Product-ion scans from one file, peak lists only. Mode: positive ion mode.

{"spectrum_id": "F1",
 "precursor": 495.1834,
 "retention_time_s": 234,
 "mzs": [495.1843,165.0911,166.0943,96.8624,137.0963,451.1935,298.1372,138.0992,162.9714,297.1335,316.1479,229.1199,55.0207,469.0039,109.1019,289.0543,300.1658,315.1441,177.9022,73.0524,177.8882,153.1470],
 "intensities": [100,34,27,25,25,21,20,18,16,10,10,7,6,6,5,5,5,5,5,5,4,4]}

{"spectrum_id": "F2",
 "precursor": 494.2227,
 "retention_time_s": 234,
 "mzs": [494.2227],
 "intensities": [100]}

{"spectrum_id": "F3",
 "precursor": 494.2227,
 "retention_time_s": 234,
 "mzs": [165.0910,137.0961,297.1331,315.1437,109.1016,97.0292,162.9765],
 "intensities": [100,69,44,20,10,4,4]}

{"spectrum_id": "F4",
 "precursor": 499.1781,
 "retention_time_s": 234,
 "mzs": [494.2232,253.1409,499.1786,495.1837,140.0682,495.2264,436.2177,182.9852,233.0784,227.1277,465.1029,441.1732,449.1078,397.1834,184.9855,171.1491,167.0128,307.0745,213.1485,315.1436,290.1960,194.1176],
 "intensities": [100,39,34,27,24,24,24,22,22,21,21,21,18,14,13,13,12,12,10,9,9,9]}

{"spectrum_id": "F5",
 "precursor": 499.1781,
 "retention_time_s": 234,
 "mzs": [499.1795,299.0743,96.8638,162.9718,177.9013,469.0151,153.1481,177.8876,300.1805,96.8570,476.6852,212.0210,95.9345,106.0034],
 "intensities": [100,67,21,19,10,9,8,7,6,6,5,4,4,4]}

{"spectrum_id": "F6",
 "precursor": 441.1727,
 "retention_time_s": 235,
 "mzs": [233.0784,436.2177,149.0597,441.1731,227.1277,140.0682,182.9852,211.0965,253.1410,171.1491,184.9856,167.0128,397.1830,290.1960,234.0817,150.0550,194.1175,315.1437,158.9613,437.2209,125.9864,137.0598],
 "intensities": [100,41,36,35,29,27,26,24,22,17,16,14,13,13,12,11,10,9,9,9,8,8]}

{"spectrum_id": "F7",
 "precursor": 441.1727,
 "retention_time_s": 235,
 "mzs": [441.1740,397.1835,162.9714,153.1464,355.1717,96.8604,300.1790,75.0428,289.0520,425.1595,83.9884,287.2762,356.9778,211.1858],
 "intensities": [100,25,12,6,5,4,4,4,3,3,2,2,2,2]}

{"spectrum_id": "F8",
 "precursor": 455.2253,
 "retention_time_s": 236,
 "mzs": [455.2253],
 "intensities": [100]}

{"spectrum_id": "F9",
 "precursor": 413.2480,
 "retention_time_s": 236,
 "mzs": [233.0762,149.0583,211.0945,413.2469,227.1255,182.9834,140.0669,234.0795,184.9838,167.0112,171.1475,290.1932,373.2549,331.1505,158.9598,125.9852,194.1158,256.1517,150.0535,267.1176,253.1385,137.0584],
 "intensities": [100,32,23,21,18,16,15,12,10,9,8,8,7,6,5,5,5,5,5,5,5,4]}

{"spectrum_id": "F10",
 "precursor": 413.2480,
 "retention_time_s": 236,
 "mzs": [413.2481,241.1394,211.1293,96.8628,195.0979,162.9656,162.9793,153.1428,295.2886,162.9529,281.1883,125.9395,341.1741],
 "intensities": [100,19,11,7,6,3,2,2,2,1,1,1,1]}

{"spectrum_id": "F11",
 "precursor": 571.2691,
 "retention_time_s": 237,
 "mzs": [233.0765,149.0586,571.2680,413.2474,227.1259,182.9837,312.1931,140.0671,465.0991,211.0948,449.1044,184.9841,455.2214,167.0115,171.1478,525.2260,487.0808,234.0799,494.2555,373.2554,290.1937,194.1160],
 "intensities": [100,30,29,29,29,28,26,26,25,23,19,16,15,14,13,13,11,11,11,11,10,10]}

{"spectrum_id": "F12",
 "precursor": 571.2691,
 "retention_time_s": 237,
 "mzs": [571.2690,96.8631,162.9811,178.0757,469.0252,96.8564,300.1712,153.1457,162.9523,163.0023,155.0760,289.7812,314.7681,70.0335,293.0059,59.0423,63.0142,110.0263],
 "intensities": [100,48,29,19,17,15,13,11,11,10,10,10,9,8,8,8,8,8]}

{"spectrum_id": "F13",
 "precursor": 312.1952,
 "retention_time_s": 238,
 "mzs": [312.1952],
 "intensities": [100]}

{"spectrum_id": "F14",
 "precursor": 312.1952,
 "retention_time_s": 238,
 "mzs": [312.1955,176.1433,137.0596,91.0547,119.0493,96.8619],
 "intensities": [100,52,40,11,9,3]}

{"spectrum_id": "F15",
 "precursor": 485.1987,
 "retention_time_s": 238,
 "mzs": [312.1953,313.1987,310.1798,459.2220,233.0782,485.1988,140.0680,182.9850,465.1023,453.2090],
 "intensities": [100,22,8,6,5,5,5,4,4,3]}

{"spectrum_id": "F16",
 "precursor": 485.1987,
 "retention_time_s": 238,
 "mzs": [485.1995,299.0737,96.8633,162.9712,178.0412,300.1750,153.1447,169.1754,53.9113,75.0418,134.8521],
 "intensities": [100,60,25,20,8,7,7,6,6,5,5]}

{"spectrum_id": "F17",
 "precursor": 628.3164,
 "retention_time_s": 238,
 "mzs": [628.3164],
 "intensities": [100]}

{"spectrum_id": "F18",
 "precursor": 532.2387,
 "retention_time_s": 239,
 "mzs": [312.1956,313.1989,310.1800,233.0784,140.0682,459.2224,182.9852,465.1027,532.2390,485.1992,449.1077,184.9855,453.2096],
 "intensities": [100,21,10,6,5,5,5,5,4,4,4,3,3]}

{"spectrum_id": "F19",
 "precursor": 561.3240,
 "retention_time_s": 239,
 "mzs": [399.2717,561.3254,162.9753,96.8630,300.1667,469.0367,163.0062,62.0170,153.1449,238.0676,50.0797,164.0035,183.8157,539.2415,59.0424,206.9762,75.0431],
 "intensities": [100,76,48,21,16,15,15,13,13,12,12,11,11,11,10,10,10]}

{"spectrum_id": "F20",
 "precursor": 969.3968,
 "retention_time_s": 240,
 "mzs": [969.3968],
 "intensities": [100]}

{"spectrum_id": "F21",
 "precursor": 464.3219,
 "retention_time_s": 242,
 "mzs": [464.3219],
 "intensities": [100]}

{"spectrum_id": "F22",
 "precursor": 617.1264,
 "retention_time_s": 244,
 "mzs": [617.1289,96.8605,309.0393,157.1285,560.1534,600.9716],
 "intensities": [100,19,10,9,8,8]}

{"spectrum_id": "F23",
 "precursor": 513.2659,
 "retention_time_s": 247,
 "mzs": [287.0534,513.2644,408.2205,439.2278,140.0675,182.9842,422.2883,465.1004,184.9846,247.1315,413.1760,167.0119,449.1056,293.2094,287.1237,312.1941,171.1483,399.1970,441.2435,194.1166,350.2307,137.0590],
 "intensities": [100,83,69,60,56,55,45,41,39,35,34,34,32,32,29,28,26,25,22,22,20,20]}

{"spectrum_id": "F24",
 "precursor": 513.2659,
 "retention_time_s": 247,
 "mzs": [351.2150,513.2691,162.9785,469.0126,96.8594,300.1649,153.1423,96.8646,57.0302,128.8333,301.9962,208.1057,50.9502,436.2917,182.9337,162.9546,59.0419,145.9027],
 "intensities": [100,72,16,9,9,8,7,5,5,5,5,4,4,4,4,4,4,4]}

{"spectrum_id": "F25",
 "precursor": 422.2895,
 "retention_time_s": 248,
 "mzs": [408.2214,287.0539,413.1767,422.2890,140.0677,182.9845,184.9849,399.1976,167.0123,247.1319,171.1486,409.2245,312.1947,293.2100,287.1242,194.1169,158.9608,137.0593,125.9860,141.9581,186.9803,150.0545],
 "intensities": [100,73,56,54,53,52,34,31,28,24,22,21,20,20,20,19,17,16,16,14,14,14]}

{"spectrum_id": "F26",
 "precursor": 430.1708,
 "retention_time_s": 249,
 "mzs": [430.1708],
 "intensities": [100]}

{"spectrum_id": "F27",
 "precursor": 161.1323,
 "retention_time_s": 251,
 "mzs": [161.1323],
 "intensities": [100]}

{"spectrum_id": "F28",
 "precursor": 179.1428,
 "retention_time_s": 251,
 "mzs": [179.1428],
 "intensities": [100]}

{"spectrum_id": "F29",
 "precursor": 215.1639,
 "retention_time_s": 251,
 "mzs": [215.1639],
 "intensities": [100]}

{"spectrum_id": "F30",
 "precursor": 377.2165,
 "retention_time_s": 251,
 "mzs": [377.2166],
 "intensities": [100]}
